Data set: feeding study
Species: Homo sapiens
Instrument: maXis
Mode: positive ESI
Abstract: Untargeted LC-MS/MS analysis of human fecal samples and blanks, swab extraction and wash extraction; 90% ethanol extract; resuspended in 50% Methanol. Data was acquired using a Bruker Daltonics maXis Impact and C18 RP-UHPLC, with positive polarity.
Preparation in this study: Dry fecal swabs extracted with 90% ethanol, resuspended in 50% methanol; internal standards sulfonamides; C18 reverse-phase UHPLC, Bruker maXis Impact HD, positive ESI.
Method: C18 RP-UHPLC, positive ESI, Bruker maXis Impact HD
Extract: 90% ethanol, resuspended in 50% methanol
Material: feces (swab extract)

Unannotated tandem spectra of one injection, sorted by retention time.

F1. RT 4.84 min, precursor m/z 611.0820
{73.023, 21};
{80.049, 17};
{87.038, 17};
{89.054, 79};
{90.057, 4};
{102.061, 38};
{111.065, 4};
{117.083, 6};
{124.072, 37};
{131.061, 5};
{133.077, 100};
{134.081, 7};
{144.068, 7};
{146.084, 15};
{155.089, 10};
{166.079, 5};
{168.096, 4};
{175.085, 4};
{177.101, 40};
{221.124, 8}

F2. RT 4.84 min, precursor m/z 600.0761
{73.023, 23};
{80.049, 15};
{87.038, 16};
{89.054, 80};
{90.057, 5};
{102.061, 39};
{111.066, 4};
{117.083, 4};
{124.072, 41};
{131.061, 6};
{133.077, 100};
{134.081, 7};
{144.067, 8};
{146.084, 15};
{155.089, 10};
{166.078, 7};
{175.085, 4};
{177.101, 40};
{221.123, 7}

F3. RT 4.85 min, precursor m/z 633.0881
{73.023, 16};
{80.049, 12};
{87.038, 14};
{89.054, 66};
{102.061, 35};
{117.083, 6};
{124.072, 36};
{131.061, 6};
{133.077, 100};
{134.080, 6};
{144.067, 7};
{146.084, 18};
{155.089, 12};
{166.079, 6};
{168.096, 5};
{175.085, 4};
{177.100, 42};
{221.125, 8}

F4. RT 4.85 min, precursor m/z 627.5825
{73.024, 15};
{80.049, 15};
{87.038, 15};
{89.054, 68};
{102.061, 34};
{117.083, 5};
{124.072, 36};
{131.061, 6};
{133.077, 100};
{134.080, 6};
{144.067, 19};
{146.084, 17};
{155.089, 8};
{166.079, 12};
{168.096, 6};
{177.101, 47};
{188.091, 6};
{190.107, 4};
{221.124, 10};
{393.185, 5};
{437.206, 4};
{481.231, 5};
{525.256, 4};
{569.278, 4};
{613.303, 5}

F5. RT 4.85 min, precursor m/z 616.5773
{73.023, 14};
{80.049, 15};
{87.038, 14};
{89.054, 71};
{102.061, 36};
{117.083, 6};
{124.073, 36};
{131.061, 5};
{133.077, 100};
{134.080, 7};
{144.067, 18};
{146.084, 19};
{155.089, 7};
{166.079, 11};
{168.097, 7};
{177.101, 43};
{188.091, 5};
{221.125, 9};
{393.186, 4};
{437.207, 5};
{525.254, 6}

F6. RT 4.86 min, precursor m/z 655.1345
{73.027, 17};
{80.053, 14};
{87.042, 16};
{89.058, 70};
{102.065, 36};
{117.089, 6};
{124.078, 34};
{131.067, 6};
{133.083, 100};
{134.087, 7};
{144.074, 5};
{146.091, 16};
{155.096, 11};
{168.104, 5};
{177.109, 41};
{221.134, 7}

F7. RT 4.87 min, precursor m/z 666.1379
{73.027, 12};
{80.053, 14};
{87.042, 13};
{89.058, 62};
{102.065, 33};
{117.089, 6};
{124.078, 35};
{131.067, 6};
{133.083, 100};
{134.086, 6};
{144.074, 6};
{146.091, 18};
{155.096, 11};
{166.086, 4};
{168.104, 5};
{175.093, 5};
{177.109, 43};
{221.134, 8}

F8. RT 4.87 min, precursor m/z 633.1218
{73.027, 18};
{80.053, 15};
{87.042, 18};
{89.058, 70};
{102.065, 41};
{117.088, 5};
{124.078, 38};
{131.067, 6};
{133.083, 100};
{134.086, 5};
{146.091, 15};
{155.096, 12};
{166.085, 4};
{168.103, 4};
{175.093, 5};
{177.109, 37};
{221.135, 6}

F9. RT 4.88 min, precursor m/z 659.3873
{73.027, 11};
{80.053, 15};
{87.042, 15};
{89.058, 66};
{90.061, 4};
{102.066, 29};
{113.057, 4};
{117.088, 5};
{124.078, 33};
{131.067, 6};
{133.083, 100};
{134.086, 7};
{144.074, 14};
{146.091, 20};
{155.095, 9};
{166.087, 9};
{168.103, 7};
{175.093, 5};
{177.108, 47};
{178.112, 4};
{188.099, 5};
{221.134, 11};
{393.202, 4};
{437.228, 5};
{481.253, 6}

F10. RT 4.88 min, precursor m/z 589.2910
{89.058, 8};
{133.083, 11};
{177.108, 5};
{299.134, 8};
{301.149, 4};
{333.179, 7};
{343.159, 5};
{346.185, 14};
{348.201, 23};
{349.205, 5};
{392.192, 14};
{405.198, 7};
{406.205, 18};
{407.209, 5};
{421.228, 21};
{422.232, 7};
{447.207, 8};
{464.210, 100};
{465.215, 81};
{466.222, 33};
{467.227, 7};
{589.291, 26}

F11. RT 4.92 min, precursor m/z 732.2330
{73.032, 13};
{80.059, 13};
{87.048, 15};
{89.064, 61};
{102.073, 33};
{113.065, 4};
{117.097, 7};
{124.087, 38};
{131.077, 7};
{133.093, 100};
{134.097, 6};
{146.101, 20};
{155.107, 13};
{168.116, 6};
{175.106, 5};
{177.122, 41};
{221.150, 8}

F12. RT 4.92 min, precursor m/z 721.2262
{73.032, 12};
{80.059, 13};
{87.048, 14};
{89.064, 60};
{102.073, 35};
{117.097, 7};
{124.087, 38};
{131.077, 7};
{133.093, 100};
{134.096, 6};
{146.101, 19};
{155.107, 14};
{168.116, 6};
{175.105, 5};
{177.122, 41};
{221.150, 8}

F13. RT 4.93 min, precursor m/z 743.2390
{73.032, 10};
{80.058, 11};
{87.048, 15};
{89.064, 58};
{102.073, 33};
{113.065, 4};
{117.097, 7};
{124.087, 38};
{131.077, 8};
{133.093, 100};
{134.096, 7};
{146.101, 20};
{155.107, 15};
{168.116, 7};
{175.106, 6};
{177.121, 45};
{199.136, 4};
{221.150, 9}

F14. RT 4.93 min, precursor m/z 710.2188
{73.032, 12};
{80.058, 13};
{87.049, 15};
{89.064, 55};
{102.073, 37};
{113.065, 4};
{117.097, 7};
{124.087, 39};
{131.077, 7};
{133.093, 100};
{134.096, 7};
{146.101, 21};
{155.107, 13};
{168.116, 5};
{175.105, 6};
{177.121, 42};
{221.150, 7}

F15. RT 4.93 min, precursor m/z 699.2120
{73.032, 14};
{80.059, 12};
{87.049, 15};
{89.064, 63};
{102.073, 39};
{111.079, 5};
{113.066, 5};
{117.097, 8};
{124.087, 43};
{131.077, 9};
{133.093, 100};
{134.096, 7};
{146.101, 18};
{155.107, 16};
{168.116, 7};
{175.106, 7};
{177.121, 38};
{221.150, 7}

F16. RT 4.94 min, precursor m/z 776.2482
{73.031, 9};
{80.057, 12};
{87.047, 15};
{89.063, 56};
{102.071, 32};
{113.063, 4};
{117.095, 7};
{124.085, 36};
{131.074, 8};
{133.090, 100};
{134.094, 7};
{146.099, 21};
{155.104, 15};
{168.113, 7};
{175.102, 6};
{177.118, 43};
{199.133, 5};
{221.146, 9}

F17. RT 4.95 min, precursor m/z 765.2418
{73.031, 9};
{80.057, 11};
{87.047, 14};
{89.063, 54};
{102.071, 32};
{113.064, 4};
{117.095, 7};
{124.085, 36};
{131.075, 8};
{133.090, 100};
{134.094, 6};
{146.099, 21};
{155.104, 15};
{168.113, 7};
{175.103, 6};
{177.118, 42};
{199.132, 4};
{221.146, 9}

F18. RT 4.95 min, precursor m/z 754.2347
{73.031, 10};
{80.057, 12};
{87.047, 15};
{89.063, 57};
{102.071, 33};
{113.063, 5};
{117.095, 5};
{124.085, 39};
{131.075, 7};
{133.090, 100};
{134.094, 6};
{146.099, 21};
{155.104, 13};
{168.113, 6};
{175.102, 6};
{177.118, 40};
{199.133, 4};
{221.146, 8}

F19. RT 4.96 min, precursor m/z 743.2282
{73.031, 10};
{80.057, 13};
{87.047, 15};
{89.063, 61};
{102.071, 34};
{117.095, 8};
{124.085, 37};
{131.075, 8};
{133.090, 100};
{134.094, 7};
{146.099, 20};
{155.105, 16};
{168.113, 6};
{175.103, 6};
{177.118, 41};
{199.132, 5};
{221.146, 7}

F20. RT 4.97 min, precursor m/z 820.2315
{73.027, 9};
{80.053, 10};
{87.042, 15};
{89.058, 55};
{102.065, 29};
{113.057, 4};
{117.088, 7};
{124.078, 35};
{131.067, 8};
{133.083, 100};
{134.087, 6};
{146.091, 22};
{155.096, 15};
{168.104, 8};
{175.093, 7};
{177.109, 45};
{199.121, 5};
{221.134, 10}

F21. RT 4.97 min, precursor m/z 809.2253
{73.027, 8};
{80.053, 10};
{87.042, 13};
{89.058, 51};
{102.065, 29};
{113.057, 4};
{117.088, 7};
{124.078, 36};
{131.067, 7};
{133.083, 100};
{134.086, 6};
{146.091, 21};
{155.096, 14};
{168.103, 7};
{175.093, 6};
{177.109, 44};
{199.121, 4};
{221.134, 10}

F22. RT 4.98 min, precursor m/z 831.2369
{73.027, 7};
{80.053, 9};
{87.042, 14};
{89.058, 53};
{102.065, 29};
{113.057, 5};
{117.089, 8};
{124.078, 35};
{131.067, 8};
{133.083, 100};
{134.086, 7};
{146.091, 23};
{155.096, 15};
{168.104, 8};
{175.093, 7};
{177.108, 46};
{199.122, 5};
{221.134, 10}

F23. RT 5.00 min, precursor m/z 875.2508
{73.026, 7};
{80.052, 9};
{87.041, 15};
{89.056, 53};
{102.064, 27};
{113.055, 5};
{117.087, 9};
{124.076, 35};
{131.066, 8};
{133.081, 100};
{134.084, 7};
{146.089, 22};
{155.094, 15};
{159.096, 4};
{168.101, 9};
{175.090, 8};
{177.106, 50};
{178.109, 4};
{199.119, 6};
{221.131, 12}

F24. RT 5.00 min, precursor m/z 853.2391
{73.026, 7};
{80.052, 9};
{87.041, 14};
{89.056, 51};
{102.064, 28};
{113.056, 5};
{117.087, 9};
{124.076, 37};
{131.066, 8};
{133.081, 100};
{134.084, 7};
{146.089, 23};
{155.094, 15};
{159.096, 4};
{168.101, 9};
{175.090, 7};
{177.106, 48};
{178.110, 4};
{199.118, 6};
{221.131, 11}

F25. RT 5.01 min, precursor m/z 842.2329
{73.026, 7};
{80.051, 11};
{87.041, 15};
{89.056, 52};
{102.064, 28};
{113.055, 5};
{117.087, 6};
{124.076, 37};
{131.066, 8};
{133.081, 100};
{134.084, 5};
{146.089, 24};
{155.093, 15};
{168.101, 9};
{175.090, 6};
{177.106, 47};
{199.119, 5};
{221.131, 12}

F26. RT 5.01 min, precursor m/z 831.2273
{73.026, 8};
{80.052, 11};
{87.041, 13};
{89.056, 55};
{102.064, 32};
{113.055, 6};
{117.086, 8};
{124.076, 38};
{131.065, 8};
{133.081, 100};
{134.084, 6};
{146.089, 22};
{155.094, 12};
{168.101, 8};
{175.090, 6};
{177.106, 50};
{199.119, 6};
{221.131, 11}

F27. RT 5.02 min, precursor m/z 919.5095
{73.024, 7};
{80.050, 7};
{87.039, 14};
{89.055, 51};
{102.062, 22};
{113.054, 6};
{117.085, 8};
{124.074, 31};
{131.063, 9};
{133.079, 100};
{134.082, 7};
{146.086, 22};
{155.091, 13};
{168.098, 10};
{175.087, 8};
{177.103, 50};
{178.106, 4};
{199.115, 6};
{221.127, 12};
{265.151, 4}

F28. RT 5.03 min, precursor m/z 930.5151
{73.024, 5};
{80.050, 7};
{87.039, 14};
{89.055, 53};
{102.062, 23};
{113.054, 5};
{117.084, 9};
{124.074, 30};
{131.063, 9};
{133.079, 100};
{134.082, 6};
{146.086, 22};
{155.091, 13};
{159.093, 4};
{166.081, 4};
{168.098, 10};
{175.087, 8};
{177.103, 51};
{190.110, 4};
{199.115, 6};
{221.127, 13};
{265.150, 5}

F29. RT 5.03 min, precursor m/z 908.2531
{73.025, 6};
{80.050, 7};
{87.039, 13};
{89.055, 50};
{102.062, 26};
{113.053, 5};
{117.085, 8};
{124.074, 30};
{131.063, 9};
{133.079, 100};
{134.082, 6};
{146.086, 23};
{155.090, 15};
{168.098, 10};
{175.087, 8};
{177.103, 52};
{178.106, 4};
{199.115, 6};
{221.126, 14};
{265.151, 5}

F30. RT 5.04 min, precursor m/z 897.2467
{73.024, 6};
{80.050, 9};
{87.039, 14};
{89.055, 52};
{102.062, 22};
{113.053, 5};
{117.085, 9};
{124.074, 34};
{131.063, 8};
{133.079, 100};
{134.081, 7};
{146.086, 24};
{155.091, 14};
{168.098, 10};
{175.087, 8};
{177.103, 48};
{199.115, 6};
{221.127, 12}

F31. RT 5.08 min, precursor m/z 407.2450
{109.092, 9};
{133.090, 7};
{143.073, 7};
{145.088, 22};
{147.104, 18};
{157.088, 11};
{159.104, 14};
{161.119, 11};
{163.098, 8};
{171.102, 11};
{183.101, 8};
{185.117, 10};
{191.091, 8};
{197.116, 26};
{199.131, 18};
{209.113, 8};
{211.130, 10};
{213.146, 44};
{225.145, 14};
{227.124, 12};
{231.154, 14};
{243.118, 70};
{244.121, 9};
{245.132, 15};
{271.147, 12};
{285.161, 10};
{297.160, 7};
{307.216, 65};
{308.221, 16};
{317.200, 7};
{325.225, 10};
{335.208, 38};
{336.212, 9};
{353.218, 100};
{354.222, 27};
{371.227, 18}

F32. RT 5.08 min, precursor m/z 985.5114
{80.047, 6};
{87.036, 15};
{89.052, 50};
{102.059, 19};
{113.050, 6};
{115.065, 4};
{117.081, 8};
{124.069, 23};
{131.059, 9};
{133.074, 100};
{134.077, 7};
{144.065, 10};
{146.082, 19};
{155.085, 11};
{159.087, 5};
{166.075, 11};
{168.093, 10};
{175.082, 10};
{177.097, 50};
{178.100, 4};
{188.088, 10};
{199.108, 6};
{210.098, 6};
{221.119, 15};
{265.144, 7}

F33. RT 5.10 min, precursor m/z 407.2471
{107.077, 11};
{133.090, 11};
{143.074, 8};
{145.089, 24};
{147.105, 22};
{157.087, 14};
{159.104, 24};
{161.120, 12};
{163.098, 9};
{171.103, 10};
{183.101, 9};
{185.119, 11};
{197.117, 32};
{199.132, 28};
{209.115, 8};
{211.132, 13};
{213.147, 52};
{225.146, 19};
{227.125, 14};
{231.156, 14};
{239.161, 8};
{243.119, 83};
{244.122, 13};
{245.132, 14};
{253.139, 8};
{257.134, 11};
{271.149, 17};
{285.163, 12};
{307.218, 66};
{308.222, 18};
{325.228, 9};
{335.210, 45};
{336.215, 10};
{353.220, 100};
{354.223, 21};
{371.229, 20}

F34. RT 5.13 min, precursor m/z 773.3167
{73.026, 4};
{80.052, 5};
{87.042, 6};
{89.058, 24};
{102.065, 12};
{115.073, 2};
{117.089, 5};
{124.078, 18};
{131.068, 5};
{133.083, 41};
{134.085, 3};
{144.074, 10};
{146.091, 10};
{155.098, 4};
{157.082, 2};
{166.087, 8};
{168.104, 4};
{175.093, 3};
{177.109, 22};
{178.111, 2};
{188.100, 8};
{190.117, 3};
{210.112, 5};
{221.135, 6};
{232.126, 4};
{254.141, 2};
{301.150, 9};
{302.153, 2};
{365.132, 3};
{366.140, 5};
{441.184, 2};
{485.174, 48};
{486.177, 15};
{487.184, 4};
{489.203, 6};
{773.315, 100}

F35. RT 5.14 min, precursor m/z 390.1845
{124.074, 8};
{166.083, 100};
{167.087, 13};
{168.099, 4};
{306.118, 5};
{320.135, 6};
{348.129, 7};
{365.131, 34};
{366.138, 56};
{367.141, 13}

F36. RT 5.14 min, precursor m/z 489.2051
{73.026, 17};
{80.051, 8};
{89.058, 21};
{97.063, 13};
{102.066, 12};
{107.083, 14};
{117.088, 12};
{121.099, 12};
{123.040, 9};
{123.078, 16};
{124.077, 15};
{125.056, 9};
{133.082, 25};
{137.056, 8};
{137.092, 10};
{139.072, 10};
{145.099, 8};
{147.115, 12};
{159.112, 9};
{165.089, 13};
{166.086, 9};
{177.108, 11};
{197.078, 8};
{201.060, 9};
{201.103, 10};
{204.099, 11};
{207.096, 8};
{209.076, 15};
{219.109, 8};
{289.145, 12};
{365.130, 86};
{366.138, 100};
{367.145, 27};
{430.325, 24};
{487.191, 11};
{487.258, 9}

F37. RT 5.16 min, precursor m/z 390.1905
{106.064, 4};
{124.075, 8};
{166.085, 100};
{167.089, 8};
{306.124, 5};
{348.133, 9};
{365.137, 38};
{366.143, 58};
{367.146, 13}

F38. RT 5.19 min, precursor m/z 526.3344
{73.025, 32};
{80.052, 31};
{87.042, 21};
{89.055, 46};
{95.082, 20};
{102.062, 35};
{123.037, 30};
{123.074, 21};
{124.075, 42};
{133.081, 100};
{135.111, 17};
{137.052, 22};
{151.068, 17};
{153.082, 17};
{161.126, 20};
{166.079, 18};
{177.105, 44};
{187.142, 26};
{201.153, 27};
{209.070, 31};
{209.108, 16};
{221.105, 17};
{223.085, 18};
{237.099, 34};
{241.185, 17};
{251.117, 17};
{255.200, 30};
{295.108, 17};
{295.143, 21};
{325.153, 18};
{351.291, 56};
{401.272, 32};
{472.303, 25};
{490.320, 44};
{491.327, 19};
{508.332, 29}

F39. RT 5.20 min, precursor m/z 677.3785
{73.025, 18};
{80.051, 14};
{87.041, 21};
{89.056, 66};
{101.055, 16};
{102.063, 35};
{115.071, 8};
{117.086, 7};
{123.037, 4};
{123.076, 4};
{124.075, 44};
{131.065, 7};
{133.080, 100};
{134.085, 6};
{144.071, 16};
{146.088, 22};
{155.093, 5};
{166.083, 13};
{168.100, 6};
{175.088, 6};
{177.105, 44};
{188.096, 6};
{199.086, 4};
{210.105, 5};
{219.111, 4};
{221.129, 12};
{393.195, 6}

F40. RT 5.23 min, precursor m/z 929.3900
{89.057, 18};
{101.056, 4};
{102.064, 5};
{117.086, 5};
{124.078, 9};
{131.066, 4};
{133.082, 29};
{144.074, 6};
{146.090, 5};
{155.066, 5};
{166.085, 6};
{168.103, 5};
{177.108, 17};
{343.159, 30};
{344.156, 8};
{355.120, 17};
{466.221, 5};
{467.225, 7};
{480.199, 4};
{591.303, 100};
{592.305, 41};
{593.305, 7}
